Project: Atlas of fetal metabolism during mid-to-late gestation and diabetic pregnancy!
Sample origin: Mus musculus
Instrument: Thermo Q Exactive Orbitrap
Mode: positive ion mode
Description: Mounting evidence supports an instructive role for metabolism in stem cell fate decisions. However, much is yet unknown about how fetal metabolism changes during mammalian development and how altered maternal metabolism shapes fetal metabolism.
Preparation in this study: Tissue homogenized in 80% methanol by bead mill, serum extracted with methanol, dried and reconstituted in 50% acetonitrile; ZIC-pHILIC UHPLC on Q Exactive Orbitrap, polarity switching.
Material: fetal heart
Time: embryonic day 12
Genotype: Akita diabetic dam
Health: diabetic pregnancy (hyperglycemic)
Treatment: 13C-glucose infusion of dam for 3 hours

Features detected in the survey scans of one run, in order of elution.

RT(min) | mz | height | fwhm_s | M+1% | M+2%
4.43 | 132.1058 | 9.3e4 | 38 | - | -
4.43 | 412.2331 | 6.8e4 | 23 | - | -
4.43 | 132.0950 | 5.0e4 | 45 | - | -
4.43 | 161.0916 | 3.9e4 | 26 | - | -
4.43 | 136.0753 | 3.6e4 | 35 | - | -
4.43 | 307.1500 | 3.4e4 | 29 | - | -
4.43 | 132.1131 | 3.0e4 | 16 | - | -
4.43 | 345.1292 | 3.0e4 | 19 | - | -
4.43 | 177.0856 | 2.9e4 | 29 | - | -
4.43 | 164.0824 | 2.5e4 | 26 | - | -
4.43 | 186.2211 | 2.2e4 | 64 | - | -
4.43 | 242.0820 | 2.0e4 | 22 | - | -
4.43 | 110.0349 | 1.8e4 | 22 | - | -
4.43 | 225.1955 | 1.6e4 | 19 | - | -
4.43 | 201.1229 | 1.6e4 | 55 | - | -
4.48 | 132.0850 | 1.7e5 | 32 | - | -
4.48 | 204.1984 | 1.7e5 | 35 | 13 | -
4.48 | 231.0733 | 1.5e5 | 32 | - | -
4.48 | 192.0649 | 1.1e5 | 26 | - | -
4.48 | 198.0868 | 1.1e5 | 32 | - | -
4.48 | 132.1414 | 1.1e5 | 42 | - | -
4.48 | 420.1783 | 6.3e4 | 26 | - | -
4.48 | 204.1035 | 6.2e4 | 29 | - | -
4.48 | 163.0790 | 4.3e4 | 29 | - | -
4.48 | 350.1433 | 3.5e4 | 38 | - | -
4.48 | 263.1674 | 3.1e4 | 45 | - | -
4.48 | 137.0270 | 2.8e4 | 48 | - | -
4.48 | 179.0633 | 2.7e4 | 271 | - | -
4.48 | 120.1018 | 2.5e4 | 22 | - | -
4.48 | 299.1699 | 1.9e4 | 41 | - | -
4.48 | 174.0545 | 1.8e4 | 16 | - | -
4.54 | 204.0444 | 1.9e5 | 32 | 13 | -
4.54 | 197.1127 | 1.7e5 | 19 | - | -
4.54 | 132.0609 | 1.3e5 | 35 | - | -
4.54 | 132.0975 | 1.0e5 | 42 | - | -
4.54 | 126.0773 | 8.8e4 | 32 | - | -
4.54 | 222.1068 | 7.0e4 | 35 | - | -
4.54 | 133.0988 | 6.6e4 | 45 | - | -
4.54 | 146.1648 | 3.4e4 | 71 | - | -
4.54 | 197.0777 | 2.5e4 | 19 | - | -
4.54 | 256.0959 | 2.0e4 | 29 | - | -
4.54 | 387.0850 | 1.8e4 | 19 | - | -
4.54 | 110.0714 | 1.6e4 | 32 | - | -
4.54 | 152.0702 | 1.5e4 | 64 | - | -
4.54 | 135.0664 | 1.5e4 | 67 | - | -
4.54 | 239.2111 | 1.4e4 | 13 | - | -
4.54 | 171.0760 | 1.3e4 | 39 | - | -
4.59 | 204.2019 | 1.7e5 | 19 | 13 | -
4.59 | 204.0472 | 1.6e5 | 19 | - | -
4.59 | 204.0826 | 1.3e5 | 26 | - | -
4.59 | 146.0808 | 1.2e5 | 45 | - | -
4.59 | 342.3101 | 1.1e5 | 25 | 22 | -
4.59 | 200.1755 | 9.3e4 | 22 | - | -
4.59 | 132.1430 | 8.7e4 | 35 | - | -
4.59 | 319.0534 | 8.0e4 | 32 | - | -
4.59 | 204.1410 | 7.5e4 | 25 | - | -
4.59 | 204.1063 | 7.0e4 | 32 | - | -
4.59 | 132.0804 | 5.9e4 | 29 | - | -
4.59 | 76.0761 | 4.9e4 | 32 | - | -
4.59 | 350.1905 | 4.3e4 | 26 | - | -
4.59 | 216.0858 | 4.0e4 | 38 | - | -
4.59 | 413.3721 | 3.5e4 | 45 | - | -
4.59 | 312.1098 | 3.0e4 | 45 | - | -
4.59 | 100.1114 | 2.9e4 | 25 | - | -
4.59 | 349.1781 | 2.6e4 | 13 | - | -
4.59 | 122.0689 | 2.3e4 | 13 | - | -
4.59 | 214.1256 | 1.7e4 | 23 | - | -
4.59 | 115.0866 | 1.4e4 | 13 | - | -
4.59 | 171.0879 | 1.3e4 | 42 | - | -
4.64 | 205.1205 | 1.5e5 | 32 | - | -
4.64 | 370.2323 | 1.5e5 | 35 | 26 | -
4.64 | 187.1073 | 1.3e5 | 32 | - | -
4.64 | 118.0803 | 1.0e5 | 26 | - | -
4.64 | 241.0787 | 8.5e4 | 35 | - | -
4.64 | 145.0491 | 6.2e4 | 38 | - | -
4.64 | 747.2687 | 6.0e4 | 38 | 60 | -
4.64 | 102.0663 | 4.9e4 | 32 | - | -
4.64 | 514.3104 | 4.5e4 | 32 | - | -
4.64 | 262.1276 | 3.5e4 | 48 | - | -
4.64 | 326.2789 | 3.1e4 | 16 | - | -
4.64 | 233.1125 | 2.9e4 | 35 | - | -
4.64 | 409.0668 | 2.2e4 | 32 | - | -
4.64 | 404.0304 | 2.2e4 | 16 | - | -
4.64 | 340.2946 | 2.1e4 | 25 | - | -
4.64 | 322.1596 | 1.8e4 | 22 | - | -
4.64 | 307.0923 | 1.7e4 | 22 | - | -
4.64 | 192.9437 | 1.6e4 | 16 | - | -
4.69 | 676.2069 | 1.4e5 | 38 | 49 | -
4.69 | 164.0913 | 1.4e5 | 38 | - | -
4.69 | 132.1068 | 1.3e5 | 38 | - | -
4.69 | 204.1095 | 1.1e5 | 38 | - | -
4.69 | 259.1027 | 8.3e4 | 35 | - | -
4.69 | 204.1381 | 8.2e4 | 38 | - | -
4.69 | 204.0966 | 5.3e4 | 35 | - | -
4.69 | 190.0818 | 4.2e4 | 22 | - | -
4.69 | 107.9669 | 4.0e4 | 25 | - | -
4.69 | 132.1102 | 3.8e4 | 32 | - | -
4.69 | 141.0654 | 3.3e4 | 29 | - | -
4.69 | 117.1387 | 3.1e4 | 16 | - | -
4.69 | 530.1400 | 2.4e4 | 25 | - | -
4.69 | 111.0441 | 1.8e4 | 26 | - | -
4.75 | 132.0864 | 1.3e5 | 29 | - | -
4.75 | 85.0281 | 1.1e5 | 35 | - | -
4.75 | 280.1380 | 9.8e4 | 35 | - | -
4.75 | 217.1175 | 8.5e4 | 38 | - | -
4.75 | 209.0681 | 7.9e4 | 74 | - | -
4.75 | 118.1033 | 7.8e4 | 16 | - | -
4.75 | 392.1468 | 7.3e4 | 35 | 21 | -
4.75 | 204.0791 | 5.4e4 | 25 | - | -
4.75 | 127.1228 | 4.9e4 | 19 | - | -
4.75 | 204.1453 | 3.7e4 | 25 | - | -
4.75 | 134.0337 | 3.6e4 | 19 | - | -
4.75 | 211.0682 | 3.4e4 | 22 | - | -
4.75 | 167.0447 | 3.1e4 | 57 | - | -
4.75 | 159.0759 | 3.0e4 | 54 | - | -
4.75 | 491.2512 | 3.0e4 | 22 | - | -
4.75 | 282.1437 | 2.4e4 | 58 | - | -
4.75 | 320.1804 | 2.2e4 | 16 | - | -
4.75 | 191.1023 | 1.6e4 | 22 | - | -
4.80 | 189.0865 | 1.8e5 | 32 | - | -
4.80 | 193.0943 | 1.7e5 | 77 | - | -
4.80 | 186.1596 | 1.4e5 | 19 | - | -
4.80 | 186.1120 | 9.7e4 | 35 | - | -
4.80 | 286.0959 | 9.6e4 | 19 | - | -
4.80 | 150.0511 | 6.6e4 | 22 | - | -
4.80 | 102.0551 | 5.0e4 | 38 | - | -
4.80 | 150.0631 | 4.7e4 | 26 | - | -
4.80 | 400.1813 | 3.7e4 | 22 | - | -
4.80 | 388.1883 | 3.3e4 | 26 | - | -
4.80 | 286.1580 | 2.9e4 | 32 | - | -
4.80 | 249.1457 | 2.7e4 | 26 | - | -
4.80 | 255.2058 | 2.6e4 | 29 | - | -
4.80 | 415.2096 | 1.3e4 | 22 | - | -
4.85 | 291.0688 | 1.8e5 | 19 | - | -
4.85 | 104.0530 | 1.5e5 | 26 | - | -
4.85 | 119.0833 | 1.4e5 | 32 | - | -
4.85 | 445.1633 | 1.2e5 | 140 | - | -
4.85 | 213.1226 | 1.0e5 | 79 | - | -
4.85 | 151.0575 | 8.2e4 | 26 | - | -
4.85 | 140.0338 | 7.0e4 | 45 | - | -
4.85 | 307.0427 | 6.9e4 | 19 | - | -
4.85 | 155.0445 | 6.4e4 | 32 | - | -
4.85 | 248.1618 | 5.7e4 | 32 | - | -
4.85 | 248.1902 | 4.8e4 | 32 | - | -
4.85 | 151.0548 | 4.4e4 | 26 | - | -
4.85 | 141.0291 | 4.1e4 | 35 | - | -
4.85 | 176.1389 | 4.0e4 | 29 | - | -
4.85 | 127.0612 | 3.6e4 | 25 | - | -
4.85 | 418.1370 | 2.9e4 | 19 | - | -
4.85 | 502.1562 | 2.8e4 | 16 | - | -
4.85 | 363.1403 | 2.4e4 | 26 | - | -
4.85 | 248.0457 | 2.4e4 | 16 | - | -
4.85 | 414.1286 | 2.2e4 | 25 | - | -
4.85 | 614.1779 | 2.0e4 | 13 | - | -
4.85 | 171.1083 | 2.0e4 | 29 | - | -
4.85 | 133.1332 | 2.0e4 | 13 | - | -
4.85 | 165.0865 | 1.7e4 | 22 | - | -
4.85 | 198.1122 | 1.6e4 | 16 | - | -
4.85 | 231.1428 | 1.5e4 | 67 | - | -
4.85 | 171.0999 | 1.3e4 | 35 | - | -
4.91 | 118.0532 | 1.6e5 | 26 | - | -
4.91 | 227.0784 | 1.4e5 | 16 | - | -
4.91 | 150.1062 | 7.8e4 | 29 | - | -
4.91 | 201.1955 | 7.2e4 | 19 | - | -
4.91 | 235.1644 | 5.2e4 | 26 | - | -
4.91 | 150.0105 | 5.1e4 | 23 | - | -
4.91 | 106.0499 | 3.4e4 | 29 | - | -
4.91 | 765.2232 | 2.8e4 | 19 | 60 | -
4.91 | 203.0931 | 2.4e4 | 26 | - | -
4.91 | 172.0598 | 2.2e4 | 19 | - | -
4.91 | 288.1906 | 2.2e4 | 19 | - | -
4.91 | 127.0725 | 2.0e4 | 19 | - | -
4.91 | 354.2836 | 2.0e4 | 124 | - | -
4.91 | 150.0701 | 1.6e4 | 22 | - | -
4.91 | 271.2008 | 1.5e4 | 26 | - | -
4.91 | 452.3204 | 1.4e4 | 16 | - | -
4.96 | 150.0518 | 8.0e4 | 22 | - | -
4.96 | 132.1214 | 7.1e4 | 38 | - | -
4.96 | 243.0524 | 6.2e4 | 16 | - | -
4.96 | 118.0948 | 5.7e4 | 35 | - | -
4.96 | 173.1280 | 3.9e4 | 61 | - | -
4.96 | 248.1592 | 3.8e4 | 25 | - | -
4.96 | 184.0600 | 3.1e4 | 61 | - | -
4.96 | 227.0631 | 2.9e4 | 16 | - | -
4.96 | 274.1751 | 2.4e4 | 86 | - | -
4.96 | 323.1369 | 2.1e4 | 19 | - | -
4.96 | 339.0576 | 2.1e4 | 16 | - | -
4.96 | 104.0592 | 1.6e4 | 57 | - | -
4.96 | 383.2036 | 1.5e4 | 23 | - | -
5.02 | 154.0719 | 1.5e5 | 35 | - | -
5.02 | 293.1519 | 1.5e5 | 26 | 15 | -
5.02 | 118.0682 | 1.1e5 | 32 | - | -
5.02 | 118.1034 | 1.1e5 | 16 | - | -
5.02 | 118.0507 | 8.7e4 | 23 | - | -
5.02 | 146.0597 | 7.3e4 | 29 | - | -
5.02 | 473.1762 | 6.4e4 | 19 | - | -
5.02 | 119.0160 | 6.1e4 | 23 | - | -
5.02 | 409.1855 | 5.7e4 | 13 | - | -
5.02 | 456.1021 | 5.6e4 | 19 | - | -
5.02 | 136.0423 | 5.2e4 | 23 | - | -
5.02 | 144.0803 | 4.3e4 | 28 | - | -
5.02 | 372.1496 | 4.0e4 | 32 | - | -
5.02 | 342.2010 | 3.5e4 | 172 | - | -
5.02 | 150.0327 | 2.6e4 | 22 | - | -
5.02 | 205.0639 | 2.2e4 | 16 | - | -
5.02 | 657.2001 | 1.7e4 | 32 | - | -
5.07 | 416.1834 | 2.0e5 | 22 | 24 | -
5.07 | 114.0550 | 1.7e5 | 29 | - | -
5.07 | 132.0653 | 1.7e5 | 29 | - | -
5.07 | 245.0153 | 1.0e5 | 48 | - | -
5.07 | 194.0478 | 8.8e4 | 32 | - | -
5.07 | 118.0692 | 8.8e4 | 35 | - | -
5.07 | 176.1276 | 8.2e4 | 35 | - | -
5.07 | 150.0766 | 5.7e4 | 29 | - | -
5.07 | 212.1357 | 5.3e4 | 16 | - | -
5.07 | 159.0912 | 3.0e4 | 28 | - | -
5.07 | 166.0971 | 2.4e4 | 132 | - | -
5.07 | 230.1491 | 2.1e4 | 16 | - | -
5.07 | 178.0706 | 1.9e4 | 29 | - | -
5.07 | 310.1484 | 1.9e4 | 16 | - | -
5.12 | 205.0814 | 1.2e5 | 28 | - | -
5.12 | 157.0603 | 8.7e4 | 28 | - | -
5.12 | 838.2009 | 8.2e4 | 35 | 45 | -
5.12 | 382.1990 | 7.5e4 | 115 | - | -
5.12 | 261.0836 | 7.2e4 | 19 | - | -
5.12 | 212.0512 | 5.5e4 | 38 | - | -
5.12 | 184.0712 | 5.4e4 | 28 | - | -
5.12 | 543.2325 | 3.3e4 | 13 | - | -
5.12 | 428.0789 | 2.6e4 | 13 | - | -
5.12 | 174.1484 | 2.0e4 | 83 | - | -
5.12 | 170.0596 | 2.0e4 | 19 | - | -
5.18 | 201.0412 | 8.1e4 | 13 | - | -
5.18 | 201.0822 | 7.7e4 | 28 | - | -
5.18 | 134.1339 | 7.0e4 | 38 | - | -
5.18 | 390.1315 | 5.4e4 | 32 | - | -
5.18 | 631.1080 | 4.4e4 | 19 | - | -
5.18 | 101.0599 | 4.2e4 | 28 | - | -
5.18 | 667.0857 | 4.0e4 | 31 | - | -
5.18 | 645.2074 | 3.9e4 | 32 | - | -
5.18 | 205.0858 | 3.9e4 | 64 | - | -
5.18 | 201.0376 | 2.6e4 | 13 | - | -
5.18 | 266.0873 | 2.3e4 | 57 | - | -
5.18 | 227.1130 | 2.1e4 | 35 | - | -
5.18 | 420.1955 | 1.9e4 | 51 | - | -
5.18 | 418.1625 | 1.9e4 | 22 | - | -
5.18 | 185.0553 | 1.9e4 | 16 | - | -
5.18 | 180.0439 | 1.4e4 | 54 | - | -
5.18 | 156.0650 | 1.4e4 | 22 | - | -
5.23 | 232.0937 | 1.7e5 | 16 | - | -
5.23 | 231.0968 | 1.7e5 | 28 | 13 | -
5.23 | 445.0594 | 1.7e5 | 31 | 13 | -
5.23 | 160.0600 | 1.5e5 | 25 | - | -
5.23 | 623.1239 | 1.5e5 | 19 | - | -
5.23 | 279.0286 | 1.1e5 | 22 | - | -
5.23 | 656.1465 | 9.4e4 | 35 | 19 | -
5.23 | 119.0702 | 8.3e4 | 28 | - | -
5.23 | 212.1144 | 7.7e4 | 25 | - | -
5.23 | 431.0632 | 7.0e4 | 22 | - | -
5.23 | 634.1654 | 6.9e4 | 22 | - | -
5.23 | 501.0544 | 6.4e4 | 22 | - | -
5.23 | 212.0718 | 6.3e4 | 25 | - | -
5.23 | 261.1435 | 6.3e4 | 48 | - | -
5.23 | 409.0815 | 5.7e4 | 22 | - | -
5.23 | 450.0944 | 5.3e4 | 31 | - | -
5.23 | 162.1119 | 5.3e4 | 35 | - | -
5.23 | 212.0781 | 5.2e4 | 60 | - | -
5.23 | 82.9891 | 4.7e4 | 19 | - | -
5.23 | 134.1222 | 4.6e4 | 12 | - | -
5.23 | 515.2016 | 4.2e4 | 22 | - | -
5.23 | 246.1092 | 4.2e4 | 16 | - | -
5.23 | 382.0915 | 4.0e4 | 22 | - | -
5.23 | 165.0307 | 3.8e4 | 25 | - | -
5.23 | 320.1092 | 3.6e4 | 16 | - | -
5.23 | 312.0943 | 3.1e4 | 13 | - | -
5.23 | 512.0973 | 3.1e4 | 31 | - | -
5.23 | 244.0747 | 3.0e4 | 25 | - | -
5.23 | 406.1803 | 3.0e4 | 35 | - | -
5.23 | 264.0598 | 2.7e4 | 25 | - | -
5.23 | 653.0889 | 2.7e4 | 22 | - | -
5.23 | 328.2037 | 2.5e4 | 28 | - | -
5.23 | 226.0736 | 2.5e4 | 25 | - | -
5.23 | 867.1268 | 2.5e4 | 19 | - | -
5.23 | 443.0519 | 2.2e4 | 13 | - | -
5.23 | 483.0442 | 2.1e4 | 22 | - | -
5.23 | 856.1877 | 2.0e4 | 15 | - | -
5.23 | 183.0412 | 2.0e4 | 16 | - | -
5.23 | 527.0512 | 1.8e4 | 16 | - | -
5.23 | 243.1696 | 1.3e4 | 13 | - | -
5.28 | 212.0590 | 1.7e5 | 25 | - | -
5.28 | 239.0073 | 1.6e5 | 28 | - | -
5.28 | 412.1386 | 1.2e5 | 25 | - | -
5.28 | 816.2190 | 1.1e5 | 31 | 56 | 15
5.28 | 423.1815 | 9.8e4 | 216 | - | -
5.28 | 201.0191 | 9.0e4 | 22 | - | -
5.28 | 383.2161 | 6.2e4 | 294 | - | -
5.28 | 439.0522 | 5.4e4 | 22 | - | -
5.28 | 201.1281 | 5.2e4 | 25 | - | -
5.28 | 327.0068 | 4.4e4 | 64 | - | -
5.28 | 301.0103 | 4.0e4 | 38 | - | -
5.28 | 295.1278 | 2.8e4 | 28 | - | -
5.28 | 661.0762 | 2.7e4 | 22 | - | -
5.28 | 322.0514 | 2.2e4 | 22 | - | -
5.28 | 439.1820 | 2.2e4 | 16 | - | -
5.28 | 308.0898 | 2.1e4 | 70 | - | -
5.28 | 243.1365 | 2.1e4 | 35 | - | -
5.28 | 642.1502 | 2.0e4 | 16 | - | -
5.28 | 226.1066 | 1.8e4 | 175 | - | -
5.28 | 342.1470 | 1.8e4 | 16 | - | -
5.28 | 232.1171 | 1.7e4 | 16 | - | -
5.28 | 210.0756 | 1.6e4 | 25 | - | -
5.28 | 224.1275 | 1.6e4 | 44 | - | -
5.28 | 117.1021 | 1.4e4 | 38 | - | -
5.33 | 116.1070 | 1.7e5 | 28 | - | -
5.33 | 258.1187 | 1.4e5 | 31 | 12 | -
5.33 | 617.1776 | 8.4e4 | 102 | - | -
5.33 | 348.1405 | 8.0e4 | 19 | - | -
5.33 | 201.0422 | 7.4e4 | 19 | - | -
5.33 | 266.1224 | 3.9e4 | 35 | - | -
5.33 | 401.2462 | 3.0e4 | 70 | - | -
5.33 | 98.0966 | 3.0e4 | 31 | - | -
5.33 | 410.0864 | 3.0e4 | 15 | - | -
5.33 | 461.0334 | 2.7e4 | 28 | - | -
5.33 | 178.1069 | 2.5e4 | 25 | - | -
5.33 | 141.1131 | 2.4e4 | 144 | - | -
5.33 | 632.1116 | 1.9e4 | 15 | - | -
5.33 | 158.1647 | 1.9e4 | 19 | - | -
5.33 | 509.0407 | 1.8e4 | 22 | - | -
5.33 | 290.0987 | 1.5e4 | 16 | - | -
5.38 | 175.0709 | 1.5e5 | 25 | - | -
5.38 | 257.1850 | 9.7e4 | 28 | 15 | -
5.38 | 212.1110 | 6.7e4 | 38 | - | -
5.38 | 134.1351 | 5.6e4 | 19 | - | -
5.38 | 201.0229 | 5.0e4 | 28 | - | -
5.38 | 134.1118 | 4.7e4 | 25 | - | -
5.38 | 134.1014 | 4.6e4 | 35 | - | -
5.38 | 134.1223 | 4.5e4 | 35 | - | -
5.38 | 466.1181 | 4.2e4 | 22 | - | -
5.38 | 518.1748 | 4.0e4 | 12 | - | -
5.38 | 134.1583 | 3.9e4 | 25 | - | -
5.38 | 432.0679 | 2.8e4 | 22 | - | -
5.38 | 135.1143 | 2.6e4 | 28 | - | -
5.38 | 421.1289 | 2.6e4 | 22 | - | -
5.38 | 158.0444 | 2.6e4 | 19 | - | -
5.38 | 238.1066 | 2.4e4 | 38 | - | -
5.38 | 359.1832 | 2.3e4 | 19 | - | -
5.38 | 320.1691 | 1.8e4 | 22 | - | -
5.38 | 215.1383 | 1.7e4 | 44 | - | -
5.38 | 190.0706 | 1.1e4 | 28 | - | -
5.43 | 212.1282 | 2.0e5 | 48 | 7 | -
5.43 | 210.0426 | 2.0e5 | 25 | - | -
5.43 | 455.1789 | 1.8e5 | 25 | 18 | -
5.43 | 282.0823 | 1.7e5 | 25 | 13 | -
5.43 | 224.1121 | 1.4e5 | 38 | - | -
5.43 | 222.0964 | 9.7e4 | 31 | - | -
5.43 | 212.0140 | 8.2e4 | 25 | - | -
5.43 | 396.1072 | 7.0e4 | 16 | - | -
5.43 | 529.2172 | 6.3e4 | 19 | - | -
5.43 | 212.1079 | 5.2e4 | 67 | - | -
5.43 | 238.1276 | 4.7e4 | 32 | - | -
5.43 | 278.1225 | 4.7e4 | 25 | - | -
5.43 | 212.0747 | 4.3e4 | 22 | - | -
5.43 | 134.0758 | 4.1e4 | 35 | - | -
5.43 | 168.0684 | 2.4e4 | 131 | - | -
5.43 | 422.1035 | 2.4e4 | 16 | - | -
5.43 | 245.0890 | 2.1e4 | 28 | - | -
5.43 | 238.1792 | 1.3e4 | 29 | - | -
5.49 | 616.1745 | 1.8e5 | 109 | - | -
5.49 | 487.1766 | 1.6e5 | 19 | 20 | -
5.49 | 356.2166 | 1.4e5 | 22 | 17 | -
5.49 | 330.1299 | 8.1e4 | 16 | - | -
5.49 | 206.1382 | 6.4e4 | 28 | - | -
5.49 | 100.0395 | 5.1e4 | 22 | - | -
5.49 | 277.0844 | 4.5e4 | 25 | - | -
5.49 | 218.1130 | 4.0e4 | 22 | - | -
5.49 | 327.1208 | 3.5e4 | 19 | - | -
5.49 | 292.1492 | 2.7e4 | 19 | - | -
5.49 | 312.1642 | 2.2e4 | 13 | - | -
5.49 | 151.0961 | 1.9e4 | 26 | - | -
5.49 | 127.0500 | 1.8e4 | 19 | - | -
5.49 | 198.1120 | 1.8e4 | 35 | - | -
5.49 | 339.1751 | 1.7e4 | 13 | - | -
5.49 | 171.1000 | 1.7e4 | 51 | - | -
5.49 | 808.5808 | 1.7e4 | 16 | - | -
5.49 | 245.1125 | 1.3e4 | 25 | - | -
5.54 | 212.0860 | 1.7e5 | 44 | - | -
5.54 | 118.0730 | 1.5e5 | 22 | - | -
5.54 | 118.1011 | 1.4e5 | 10 | - | -
5.54 | 358.1053 | 1.4e5 | 25 | 18 | -
5.54 | 400.1134 | 1.3e5 | 22 | 17 | -
5.54 | 299.3045 | 1.3e5 | 22 | 22 | -
5.54 | 399.3567 | 1.2e5 | 13 | - | -
5.54 | 297.2890 | 9.0e4 | 19 | - | -
5.54 | 188.0912 | 8.1e4 | 28 | - | -
5.54 | 563.5494 | 7.8e4 | 19 | - | -
5.54 | 118.0499 | 7.7e4 | 25 | - | -
5.54 | 504.3219 | 6.2e4 | 19 | - | -
5.54 | 118.1212 | 6.1e4 | 13 | - | -
5.54 | 212.0532 | 6.0e4 | 44 | - | -
5.54 | 187.0708 | 4.4e4 | 19 | - | -
5.54 | 212.1187 | 3.3e4 | 73 | - | -
